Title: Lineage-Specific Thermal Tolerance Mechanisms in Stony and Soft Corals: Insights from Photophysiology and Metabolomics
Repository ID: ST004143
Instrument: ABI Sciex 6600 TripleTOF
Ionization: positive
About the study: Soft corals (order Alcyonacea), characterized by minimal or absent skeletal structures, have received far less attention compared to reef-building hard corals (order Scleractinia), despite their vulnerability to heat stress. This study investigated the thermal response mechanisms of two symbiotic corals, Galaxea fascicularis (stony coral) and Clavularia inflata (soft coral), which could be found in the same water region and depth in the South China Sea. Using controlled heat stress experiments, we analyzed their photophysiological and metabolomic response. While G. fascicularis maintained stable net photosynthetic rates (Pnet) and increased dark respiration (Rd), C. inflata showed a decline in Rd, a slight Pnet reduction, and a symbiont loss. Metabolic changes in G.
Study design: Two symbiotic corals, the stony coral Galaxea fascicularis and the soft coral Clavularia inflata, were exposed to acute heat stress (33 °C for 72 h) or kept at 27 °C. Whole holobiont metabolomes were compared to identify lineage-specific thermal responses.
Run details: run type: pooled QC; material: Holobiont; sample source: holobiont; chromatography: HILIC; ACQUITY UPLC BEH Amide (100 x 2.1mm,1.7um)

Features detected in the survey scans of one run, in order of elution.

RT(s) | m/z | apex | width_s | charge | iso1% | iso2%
87 | 365.134 | 1.0e6 | 7 | - | - | -
88 | 975.587 | 5.2e6 | 29 | 1 | 43 | -
88 | 752.564 | 4.9e6 | 11 | - | - | -
88 | 135.067 | 3.2e6 | 89 | - | - | -
88 | 280.264 | 2.1e6 | 9 | - | - | -
88 | 359.294 | 1.5e6 | 7 | - | - | -
88 | 410.156 | 1.3e6 | 6 | - | - | -
88 | 570.488 | 1.3e6 | 5 | - | - | -
88 | 662.218 | 1.1e6 | 8 | - | - | -
88 | 948.567 | 7.7e6 | 28 | - | - | -
88 | 558.488 | 6.3e6 | 7 | 1 | 44 | -
88 | 760.531 | 3.1e6 | 6 | 1 | 52 | -
88 | 175.087 | 2.3e6 | 14 | - | - | -
88 | 96.956 | 2.2e6 | 24 | - | - | -
88 | 887.554 | 1.4e6 | 19 | - | - | -
88 | 178.098 | 1.3e6 | 52 | - | - | -
88 | 533.372 | 1.3e6 | 10 | - | - | -
88 | 333.206 | 1.3e6 | 9 | - | - | -
88 | 534.400 | 1.3e6 | 8 | - | - | -
88 | 194.154 | 1.3e6 | 10 | - | - | -
88 | 97.068 | 1.3e6 | 20 | - | - | -
88 | 587.320 | 1.0e6 | 3 | - | - | -
89 | 377.305 | 1.1e7 | 6 | 1 | 30 | -
89 | 395.316 | 1.0e7 | 5 | 1 | 28 | -
89 | 720.541 | 7.8e6 | 7 | 1 | 49 | 20
89 | 946.552 | 5.2e6 | 29 | 1 | 63 | -
89 | 875.614 | 3.4e6 | 24 | - | - | -
89 | 582.364 | 2.2e6 | 6 | - | - | -
89 | 118.061 | 1.4e6 | 3 | - | - | -
89 | 372.347 | 1.3e6 | 21 | - | - | -
89 | 930.556 | 1.3e6 | 18 | - | - | -
89 | 229.082 | 1.2e6 | 7 | - | - | -
90 | 403.284 | 4.8e6 | 7 | 1 | 26 | -
90 | 85.040 | 3.2e6 | 101 | - | - | -
90 | 540.478 | 2.2e6 | 5 | - | - | -
90 | 738.551 | 2.2e6 | 7 | 1 | 54 | -
90 | 951.586 | 2.0e6 | 27 | - | - | -
90 | 327.202 | 1.8e6 | 7 | - | - | -
90 | 370.259 | 1.7e6 | 8 | - | - | -
90 | 311.237 | 1.3e6 | 5 | - | - | -
90 | 928.542 | 1.2e6 | 10 | - | - | -
90 | 571.201 | 1.2e6 | 15 | - | - | -
90 | 213.088 | 1.1e6 | 16 | - | - | -
90 | 375.214 | 2.6e6 | 8 | - | - | -
90 | 519.356 | 1.2e6 | 7 | - | - | -
91 | 515.188 | 3.0e6 | 14 | - | - | -
91 | 847.590 | 2.0e6 | 26 | 1 | 53 | -
91 | 251.066 | 1.1e6 | 15 | - | - | -
92 | 505.340 | 1.2e7 | 13 | 1 | 24 | -
92 | 123.092 | 7.8e6 | 85 | - | - | -
92 | 111.092 | 7.0e6 | 98 | - | - | -
92 | 163.098 | 5.4e6 | 84 | - | - | -
92 | 148.087 | 4.8e6 | 79 | - | - | -
92 | 149.082 | 4.3e6 | 97 | - | - | -
92 | 82.065 | 4.2e6 | 55 | - | - | -
92 | 588.414 | 4.2e6 | 7 | 2 | 67 | -
92 | 121.076 | 3.4e6 | 44 | - | - | -
92 | 122.097 | 3.3e6 | 73 | - | - | -
92 | 177.114 | 3.2e6 | 75 | - | - | -
92 | 151.123 | 2.8e6 | 76 | - | - | -
92 | 137.107 | 2.7e6 | 81 | - | - | -
92 | 107.061 | 2.5e6 | 11 | - | - | -
92 | 110.097 | 2.4e6 | 32 | - | - | -
92 | 147.092 | 2.3e6 | 57 | - | - | -
92 | 99.092 | 2.2e6 | 73 | - | - | -
92 | 159.092 | 2.2e6 | 30 | - | - | -
92 | 87.092 | 2.2e6 | 62 | - | - | -
92 | 172.087 | 2.1e6 | 60 | - | - | -
92 | 186.103 | 1.9e6 | 61 | - | - | -
92 | 344.228 | 1.9e6 | 10 | - | - | -
92 | 200.118 | 1.8e6 | 29 | - | - | -
92 | 164.082 | 1.7e6 | 59 | - | - | -
92 | 136.112 | 1.6e6 | 72 | - | - | -
92 | 184.087 | 1.4e6 | 22 | - | - | -
92 | 229.120 | 1.2e6 | 19 | - | - | -
92 | 198.103 | 1.1e6 | 9 | - | - | -
92 | 109.076 | 1.0e7 | 75 | - | - | -
92 | 95.061 | 9.6e6 | 56 | - | - | -
92 | 126.078 | 8.8e6 | 96 | - | - | -
92 | 84.056 | 8.6e6 | 81 | - | - | -
92 | 111.067 | 6.4e6 | 94 | - | - | -
92 | 134.071 | 5.5e6 | 83 | - | - | -
92 | 162.103 | 5.4e6 | 54 | - | - | -
92 | 478.330 | 4.4e6 | 14 | 1 | 30 | -
92 | 175.098 | 4.1e6 | 75 | - | - | -
92 | 94.065 | 4.1e6 | 42 | - | - | -
92 | 108.081 | 3.9e6 | 36 | - | - | -
92 | 150.103 | 3.1e6 | 89 | - | - | -
92 | 173.082 | 3.1e6 | 77 | - | - | -
92 | 189.114 | 2.9e6 | 42 | - | - | -
92 | 176.118 | 2.7e6 | 71 | - | - | -
92 | 99.067 | 2.6e6 | 64 | - | - | -
92 | 200.093 | 2.2e6 | 60 | - | - | -
92 | 199.098 | 2.2e6 | 42 | - | - | -
92 | 152.118 | 2.0e6 | 53 | - | - | -
92 | 119.061 | 1.8e6 | 68 | - | - | -
92 | 191.129 | 1.7e6 | 51 | - | - | -
92 | 784.297 | 1.6e6 | 17 | - | - | -
92 | 149.107 | 1.6e6 | 28 | - | - | -
92 | 173.107 | 1.3e6 | 28 | - | - | -
92 | 674.269 | 1.1e6 | 3 | - | - | -
92 | 165.077 | 1.0e6 | 12 | - | - | -
92 | 238.109 | 1.0e6 | 3 | - | - | -
93 | 98.071 | 1.3e7 | 103 | - | - | -
93 | 96.056 | 8.6e6 | 104 | - | - | -
93 | 112.087 | 5.0e6 | 79 | - | - | -
93 | 73.076 | 3.9e6 | 55 | - | - | -
93 | 138.103 | 3.6e6 | 102 | - | - | -
93 | 160.087 | 3.0e6 | 79 | - | - | -
93 | 165.114 | 2.8e6 | 92 | - | - | -
93 | 135.092 | 2.4e6 | 37 | - | - | -
93 | 635.467 | 2.3e6 | 24 | - | - | -
93 | 297.145 | 2.3e6 | 15 | - | - | -
93 | 138.066 | 2.2e6 | 108 | - | - | -
93 | 98.097 | 2.2e6 | 81 | - | - | -
93 | 214.109 | 2.2e6 | 44 | - | - | -
93 | 126.091 | 1.8e6 | 90 | - | - | -
93 | 216.124 | 1.5e6 | 57 | - | - | -
93 | 227.129 | 1.4e6 | 9 | - | - | -
93 | 189.088 | 1.2e6 | 21 | - | - | -
93 | 607.436 | 1.2e6 | 23 | - | - | -
93 | 361.274 | 1.1e6 | 13 | - | - | -
93 | 225.113 | 1.0e6 | 7 | - | - | -
93 | 176.034 | 1.0e6 | 4 | - | - | -
93 | 634.455 | 9.6e5 | 5 | - | - | -
94 | 371.219 | 1.2e7 | 11 | 1 | 22 | -
94 | 297.108 | 1.1e6 | 5 | - | - | -
94 | 424.141 | 1.1e6 | 15 | - | - | -
94 | 262.238 | 6.7e6 | 5 | - | - | -
94 | 337.274 | 1.3e6 | 6 | - | - | -
95 | 846.585 | 3.0e6 | 24 | - | - | -
95 | 114.066 | 2.7e6 | 93 | - | - | -
95 | 323.087 | 1.6e6 | 19 | - | - | -
95 | 952.596 | 1.3e6 | 24 | - | - | -
95 | 112.051 | 1.2e6 | 11 | - | - | -
95 | 777.492 | 1.2e6 | 8 | - | - | -
95 | 824.654 | 1.1e6 | 7 | - | - | -
95 | 775.478 | 9.5e5 | 7 | - | - | -
95 | 313.274 | 1.3e7 | 8 | 1 | 19 | -
95 | 495.296 | 2.9e6 | 9 | - | - | -
95 | 633.452 | 1.8e6 | 24 | - | - | -
95 | 161.133 | 1.8e6 | 13 | - | - | -
95 | 510.364 | 1.7e6 | 7 | - | - | -
95 | 265.119 | 1.4e6 | 16 | - | - | -
95 | 81.070 | 1.4e6 | 26 | - | - | -
95 | 133.101 | 1.0e6 | 6 | - | - | -
96 | 331.227 | 4.6e6 | 12 | 1 | 29 | -
96 | 88.625 | 3.6e6 | 27 | - | - | -
96 | 515.320 | 2.7e6 | 11 | - | - | -
96 | 261.221 | 1.8e6 | 9 | - | - | -
96 | 306.264 | 1.6e6 | 9 | - | - | -
96 | 328.357 | 1.5e6 | 7 | - | - | -
96 | 335.258 | 1.5e6 | 30 | - | - | -
96 | 359.258 | 1.5e6 | 30 | - | - | -
96 | 113.082 | 1.3e6 | 22 | - | - | -
96 | 796.719 | 1.3e6 | 11 | - | - | -
96 | 647.257 | 1.3e6 | 4 | - | - | -
96 | 812.294 | 1.3e6 | 21 | - | - | -
96 | 636.471 | 1.3e6 | 3 | - | - | -
96 | 145.101 | 1.0e6 | 7 | - | - | -
97 | 974.583 | 9.7e6 | 32 | - | - | -
97 | 530.333 | 8.1e6 | 9 | 1 | 30 | -
97 | 333.243 | 7.9e6 | 11 | 1 | 23 | -
97 | 493.280 | 6.8e6 | 9 | 1 | 34 | -
97 | 403.161 | 4.2e6 | 16 | - | - | -
97 | 88.956 | 4.2e6 | 5 | - | - | -
97 | 137.082 | 3.1e6 | 84 | - | - | -
97 | 356.134 | 3.1e6 | 16 | - | - | -
97 | 353.270 | 2.9e6 | 9 | - | - | -
97 | 176.093 | 2.9e6 | 80 | - | - | -
97 | 188.118 | 2.7e6 | 11 | - | - | -
97 | 178.109 | 2.6e6 | 69 | - | - | -
97 | 331.284 | 2.4e6 | 9 | - | - | -
97 | 242.284 | 2.4e6 | 29 | - | - | -
97 | 140.093 | 2.3e6 | 61 | - | - | -
97 | 190.109 | 2.2e6 | 79 | - | - | -
97 | 161.107 | 2.2e6 | 85 | - | - | -
97 | 202.109 | 2.0e6 | 73 | - | - | -
97 | 228.124 | 1.5e6 | 37 | - | - | -
97 | 178.134 | 1.4e6 | 36 | - | - | -
97 | 146.071 | 1.4e6 | 23 | - | - | -
97 | 131.086 | 1.3e6 | 22 | - | - | -
97 | 544.347 | 1.1e6 | 5 | - | - | -
97 | 227.104 | 1.0e6 | 19 | - | - | -
97 | 110.071 | 1.5e7 | 97 | - | - | -
97 | 259.206 | 9.9e6 | 9 | 1 | 23 | -
97 | 346.332 | 9.9e6 | 38 | - | - | -
97 | 275.201 | 6.3e6 | 8 | - | - | -
97 | 241.195 | 5.1e6 | 9 | - | - | -
97 | 277.216 | 2.6e6 | 7 | - | - | -
97 | 609.452 | 2.2e6 | 24 | - | - | -
97 | 203.129 | 1.5e6 | 47 | - | - | -
97 | 84.064 | 1.4e6 | 24 | - | - | -
97 | 551.262 | 1.3e6 | 7 | - | - | -
97 | 119.086 | 1.2e6 | 7 | - | - | -
97 | 194.154 | 1.2e6 | 17 | - | - | -
97 | 738.291 | 9.8e5 | 15 | - | - | -
97 | 88.737 | 9.8e5 | 18 | - | - | -
98 | 535.289 | 6.8e6 | 10 | 1 | 29 | -
98 | 85.076 | 3.9e6 | 99 | - | - | -
98 | 87.055 | 3.0e6 | 82 | - | - | -
98 | 610.427 | 2.8e6 | 9 | 2 | 70 | -
98 | 123.067 | 2.7e6 | 56 | - | - | -
98 | 126.103 | 2.2e6 | 57 | - | - | -
98 | 576.217 | 1.1e6 | 7 | - | - | -
98 | 240.183 | 1.0e6 | 6 | - | - | -
98 | 117.070 | 1.0e6 | 7 | - | - | -
99 | 388.254 | 2.2e6 | 9 | - | - | -
99 | 164.118 | 2.2e6 | 73 | - | - | -
99 | 284.295 | 2.1e6 | 17 | - | - | -
99 | 326.143 | 1.2e6 | 13 | - | - | -
99 | 339.253 | 1.0e6 | 9 | - | - | -
99 | 574.432 | 5.6e6 | 8 | 1 | 40 | -
99 | 89.068 | 3.0e6 | 6 | - | - | -
99 | 828.633 | 1.7e6 | 13 | - | - | -
99 | 662.218 | 1.4e6 | 5 | - | - | -
99 | 311.258 | 1.2e6 | 5 | - | - | -
99 | 660.252 | 1.1e6 | 10 | - | - | -
99 | 291.118 | 1.1e6 | 5 | - | - | -
99 | 214.082 | 1.1e6 | 5 | - | - | -
99 | 673.234 | 9.9e5 | 17 | - | - | -
100 | 596.414 | 3.2e6 | 7 | - | - | -
100 | 153.114 | 1.6e6 | 50 | - | - | -
100 | 235.206 | 1.1e6 | 7 | - | - | -
101 | 143.118 | 1.7e6 | 7 | - | - | -
101 | 955.541 | 1.4e6 | 30 | - | - | -
101 | 824.654 | 9.6e5 | 11 | - | - | -
101 | 367.284 | 1.6e7 | 6 | 1 | 27 | -
101 | 349.274 | 1.1e7 | 6 | 1 | 22 | -
101 | 300.326 | 6.1e6 | 7 | 1 | 19 | -
101 | 560.416 | 3.6e6 | 7 | 1 | 37 | -
101 | 331.263 | 2.3e6 | 5 | - | - | -
102 | 582.398 | 2.4e6 | 7 | - | - | -
102 | 285.242 | 2.2e6 | 6 | - | - | -
102 | 953.522 | 2.1e6 | 34 | 1 | 53 | -
103 | 819.607 | 3.0e6 | 17 | - | - | -
103 | 325.237 | 2.0e6 | 7 | - | - | -
103 | 413.155 | 1.3e6 | 5 | - | - | -
103 | 233.190 | 1.2e6 | 3 | - | - | -
103 | 207.124 | 1.8e6 | 55 | - | - | -
103 | 584.355 | 1.5e6 | 6 | - | - | -
103 | 804.583 | 1.3e6 | 13 | - | - | -
103 | 127.058 | 1.1e6 | 3 | - | - | -
104 | 450.379 | 1.1e7 | 9 | 1 | 34 | -
104 | 114.091 | 2.1e6 | 93 | - | - | -
104 | 165.088 | 1.1e6 | 25 | - | - | -
104 | 109.029 | 1.1e6 | 3 | - | - | -
105 | 818.603 | 6.3e6 | 19 | - | - | -
105 | 128.107 | 2.3e6 | 91 | - | - | -
105 | 336.239 | 1.7e6 | 13 | - | - | -
105 | 587.320 | 1.4e6 | 5 | - | - | -
105 | 608.256 | 1.3e6 | 15 | - | - | -
105 | 168.113 | 1.2e6 | 9 | - | - | -
105 | 315.195 | 1.1e6 | 5 | - | - | -
105 | 341.134 | 1.0e7 | 22 | 1 | 14 | -
105 | 820.572 | 7.4e6 | 23 | - | - | -
105 | 125.071 | 4.2e6 | 48 | - | - | -
105 | 363.251 | 3.8e6 | 19 | - | - | -
105 | 790.574 | 2.4e6 | 16 | - | - | -
105 | 294.279 | 2.0e6 | 8 | - | - | -
105 | 582.364 | 1.5e6 | 5 | - | - | -
105 | 484.212 | 1.5e6 | 10 | - | - | -
105 | 125.090 | 1.2e6 | 8 | - | - | -
105 | 431.166 | 1.1e6 | 11 | - | - | -
105 | 212.093 | 9.7e5 | 7 | - | - | -
106 | 403.284 | 4.7e6 | 7 | 1 | 29 | -
106 | 532.384 | 1.5e6 | 7 | - | - | -
106 | 554.367 | 1.3e6 | 4 | - | - | -
106 | 311.237 | 1.2e6 | 4 | - | - | -
106 | 682.562 | 1.1e6 | 13 | - | - | -
106 | 674.268 | 1.0e6 | 11 | - | - | -
107 | 824.603 | 3.4e6 | 22 | - | - | -
107 | 632.439 | 2.6e6 | 9 | 2 | 74 | -
107 | 497.224 | 1.4e6 | 15 | - | - | -
107 | 501.172 | 1.0e6 | 15 | - | - | -
107 | 303.119 | 9.6e5 | 6 | - | - | -
107 | 272.295 | 3.8e6 | 8 | - | - | -
107 | 283.129 | 2.2e6 | 17 | - | - | -
107 | 216.077 | 1.3e6 | 7 | - | - | -
107 | 543.230 | 1.0e6 | 11 | - | - | -
108 | 561.304 | 2.7e6 | 7 | 1 | 35 | -
108 | 432.280 | 2.3e6 | 8 | - | - | -
108 | 834.578 | 1.5e6 | 15 | - | - | -
108 | 163.087 | 1.1e6 | 5 | - | - | -
108 | 175.123 | 1.0e6 | 5 | - | - | -
109 | 821.575 | 4.4e6 | 22 | - | - | -
109 | 176.058 | 2.9e6 | 56 | - | - | -
109 | 285.221 | 2.6e6 | 8 | - | - | -
109 | 806.568 | 2.0e6 | 26 | - | - | -
109 | 357.155 | 1.6e6 | 48 | - | - | -
109 | 791.575 | 1.6e6 | 12 | - | - | -
109 | 377.269 | 9.9e6 | 6 | 1 | 24 | -
109 | 388.144 | 3.6e6 | 15 | - | - | -
109 | 556.348 | 2.3e6 | 7 | - | - | -
109 | 801.705 | 1.3e6 | 9 | - | - | -
109 | 99.081 | 1.2e6 | 47 | - | - | -
110 | 280.263 | 4.1e6 | 8 | - | - | -
110 | 260.113 | 2.4e6 | 9 | - | - | -
110 | 814.622 | 1.7e6 | 17 | - | - | -
110 | 267.211 | 1.3e6 | 6 | - | - | -
110 | 312.119 | 1.0e6 | 11 | - | - | -
111 | 822.585 | 4.7e6 | 18 | 1 | 42 | -
111 | 88.954 | 3.5e6 | 15 | - | - | -
111 | 372.149 | 2.5e6 | 12 | - | - | -
111 | 95.086 | 2.1e6 | 9 | - | - | -
111 | 263.237 | 1.5e6 | 7 | - | - | -
112 | 169.101 | 1.6e6 | 7 | - | - | -
112 | 529.371 | 1.6e6 | 8 | - | - | -
113 | 313.274 | 1.0e7 | 8 | 1 | 23 | -
113 | 89.068 | 8.4e6 | 17 | - | - | -
113 | 549.246 | 5.2e6 | 7 | 1 | 30 | -
113 | 515.319 | 4.0e6 | 8 | 1 | 33 | -
113 | 282.279 | 3.6e6 | 6 | - | - | -
113 | 118.065 | 2.7e6 | 12 | - | - | -
113 | 407.375 | 2.1e6 | 7 | - | - | -
113 | 161.132 | 2.0e6 | 11 | - | - | -
113 | 261.221 | 1.9e6 | 7 | - | - | -
113 | 187.148 | 1.9e6 | 9 | - | - | -
113 | 555.328 | 1.9e6 | 5 | - | - | -
113 | 197.133 | 1.8e6 | 5 | - | - | -
113 | 794.650 | 1.7e6 | 5 | - | - | -
113 | 157.101 | 1.4e6 | 5 | - | - | -
113 | 229.159 | 1.4e6 | 6 | - | - | -
113 | 524.417 | 1.2e6 | 4 | - | - | -
113 | 820.617 | 1.0e6 | 25 | - | - | -
113 | 239.179 | 1.2e7 | 7 | 1 | 22 | -
113 | 215.179 | 1.2e7 | 7 | 1 | 18 | -
113 | 371.145 | 1.2e7 | 18 | - | - | -
113 | 229.195 | 1.0e7 | 6 | - | - | -
113 | 535.288 | 9.8e6 | 7 | 1 | 35 | -
113 | 542.333 | 6.9e6 | 7 | 1 | 39 | -
113 | 331.227 | 6.4e6 | 7 | - | - | -
113 | 493.280 | 5.7e6 | 7 | 1 | 34 | -
113 | 241.195 | 5.3e6 | 7 | 1 | 27 | -
113 | 275.201 | 5.3e6 | 7 | - | - | -
113 | 282.120 | 4.7e6 | 7 | - | - | -
113 | 91.054 | 4.0e6 | 7 | - | - | -
113 | 173.133 | 3.9e6 | 8 | - | - | -
113 | 213.164 | 3.8e6 | 6 | - | - | -
113 | 353.269 | 3.6e6 | 8 | - | - | -
113 | 159.117 | 3.3e6 | 6 | - | - | -
113 | 105.070 | 3.2e6 | 7 | - | - | -
113 | 331.284 | 2.6e6 | 6 | - | - | -
113 | 171.117 | 2.6e6 | 8 | - | - | -
113 | 119.086 | 2.4e6 | 6 | - | - | -
113 | 131.086 | 2.3e6 | 7 | - | - | -
113 | 806.612 | 2.2e6 | 7 | - | - | -
113 | 86.097 | 1.9e6 | 108 | - | - | -
113 | 825.607 | 1.9e6 | 27 | - | - | -
113 | 345.206 | 1.8e6 | 7 | - | - | -
113 | 904.593 | 1.7e6 | 22 | - | - | -
113 | 187.112 | 1.6e6 | 6 | - | - | -
113 | 348.311 | 1.5e6 | 5 | - | - | -
113 | 362.326 | 1.4e6 | 11 | - | - | -
113 | 140.034 | 1.3e6 | 13 | - | - | -
113 | 147.117 | 1.2e6 | 4 | - | - | -
113 | 515.187 | 1.0e6 | 7 | - | - | -
114 | 259.206 | 1.1e7 | 7 | 1 | 19 | -
114 | 766.574 | 7.8e6 | 21 | 1 | 53 | -
114 | 530.334 | 6.8e6 | 7 | 1 | 31 | -
114 | 494.405 | 4.1e6 | 8 | - | - | -
114 | 175.148 | 3.5e6 | 7 | - | - | -
114 | 244.263 | 3.4e6 | 7 | - | - | -
114 | 626.461 | 3.1e6 | 7 | - | - | -
114 | 780.635 | 2.9e6 | 8 | 1 | 59 | -
114 | 86.957 | 2.2e6 | 25 | - | - | -
114 | 201.113 | 2.1e6 | 81 | - | - | -
114 | 89.179 | 2.0e6 | 18 | - | - | -
114 | 544.347 | 2.0e6 | 5 | - | - | -
114 | 133.101 | 2.0e6 | 8 | - | - | -
114 | 145.101 | 2.0e6 | 7 | - | - | -
114 | 347.222 | 2.0e6 | 8 | - | - | -
114 | 163.148 | 2.0e6 | 7 | - | - | -
114 | 183.117 | 1.9e6 | 9 | - | - | -
114 | 136.062 | 1.7e6 | 19 | - | - | -
114 | 808.581 | 1.7e6 | 15 | - | - | -
114 | 578.453 | 1.7e6 | 7 | - | - | -
114 | 85.511 | 1.6e6 | 24 | - | - | -
114 | 277.227 | 1.6e6 | 6 | - | - | -
114 | 251.103 | 1.3e6 | 36 | - | - | -
114 | 554.333 | 1.3e6 | 8 | - | - | -
114 | 87.068 | 1.2e6 | 24 | - | - | -
114 | 276.269 | 1.1e6 | 9 | - | - | -
114 | 289.140 | 9.8e5 | 7 | - | - | -
115 | 784.613 | 8.3e6 | 35 | - | - | -
115 | 175.050 | 7.2e6 | 27 | - | - | -
115 | 826.593 | 5.9e6 | 17 | - | - | -
115 | 811.601 | 5.9e6 | 16 | - | - | -
115 | 808.622 | 4.2e6 | 32 | - | - | -
115 | 498.379 | 3.3e6 | 14 | - | - | -
115 | 85.399 | 3.1e6 | 24 | - | - | -
115 | 730.344 | 3.1e6 | 4 | - | - | -
115 | 187.098 | 3.0e6 | 54 | - | - | -
115 | 188.093 | 2.8e6 | 59 | - | - | -
115 | 781.593 | 2.6e6 | 22 | - | - | -
115 | 166.098 | 2.3e6 | 81 | - | - | -
115 | 520.363 | 2.0e6 | 17 | - | - | -
115 | 704.226 | 1.9e6 | 73 | - | - | -
115 | 604.478 | 1.9e6 | 6 | - | - | -
115 | 81.070 | 1.6e6 | 7 | - | - | -
